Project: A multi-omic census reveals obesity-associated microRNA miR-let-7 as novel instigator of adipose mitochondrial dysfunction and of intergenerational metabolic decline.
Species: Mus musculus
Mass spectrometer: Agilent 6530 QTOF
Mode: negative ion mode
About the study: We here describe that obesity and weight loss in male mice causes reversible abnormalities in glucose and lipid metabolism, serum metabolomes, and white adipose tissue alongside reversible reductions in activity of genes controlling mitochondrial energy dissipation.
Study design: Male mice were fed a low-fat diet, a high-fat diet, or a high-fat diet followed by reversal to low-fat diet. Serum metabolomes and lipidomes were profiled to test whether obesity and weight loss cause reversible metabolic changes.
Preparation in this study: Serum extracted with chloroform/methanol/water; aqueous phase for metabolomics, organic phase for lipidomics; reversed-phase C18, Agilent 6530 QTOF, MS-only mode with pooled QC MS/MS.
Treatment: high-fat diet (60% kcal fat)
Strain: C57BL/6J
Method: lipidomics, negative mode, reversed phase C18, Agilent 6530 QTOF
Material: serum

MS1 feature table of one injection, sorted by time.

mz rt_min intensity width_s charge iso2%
743.364 1.10 1.2e3 3 - -
220.085 1.10 1.1e3 21 - -
198.159 1.11 3.0e3 6 - -
340.129 1.11 1.8e3 31 - -
361.164 1.11 1.5e3 6 - -
277.186 1.12 3.1e3 26 1 -
351.217 1.12 3.0e3 6 - -
674.391 1.12 2.5e3 7 - -
756.396 1.12 2.4e3 5 1 -
519.293 1.12 1.9e3 7 - -
128.037 1.12 1.5e3 22 - -
219.004 1.12 1.3e3 12 - -
431.201 1.12 1.2e3 3 - -
309.178 1.13 2.9e3 29 - -
155.005 1.13 2.8e3 12 - -
559.291 1.13 2.3e3 7 - -
353.209 1.13 2.2e3 16 - -
269.090 1.13 2.0e3 4 - -
138.023 1.13 1.7e3 124 - -
159.981 1.13 1.5e3 6 - -
199.169 1.13 1.4e3 4 - -
560.303 1.13 1.2e3 5 - -
381.241 1.13 1.2e3 5 - -
134.049 1.13 1.1e3 23 - -
422.137 1.13 1.1e3 9 - -
664.288 1.13 1.1e3 4 - -
291.201 1.13 3.0e3 25 - -
197.052 1.13 2.1e3 18 - -
195.086 1.13 2.0e3 20 - -
311.168 1.13 1.4e3 15 - -
203.033 1.13 1.1e3 9 - -
686.376 1.14 2.6e3 11 - -
599.328 1.14 2.2e3 4 - -
221.022 1.14 1.9e3 4 - -
612.321 1.14 1.4e3 8 - -
762.353 1.14 1.1e3 5 - -
335.214 1.14 1.1e3 4 - -
601.371 1.15 2.7e3 3 - -
511.309 1.15 1.5e3 10 - -
287.994 1.15 1.1e3 6 - -
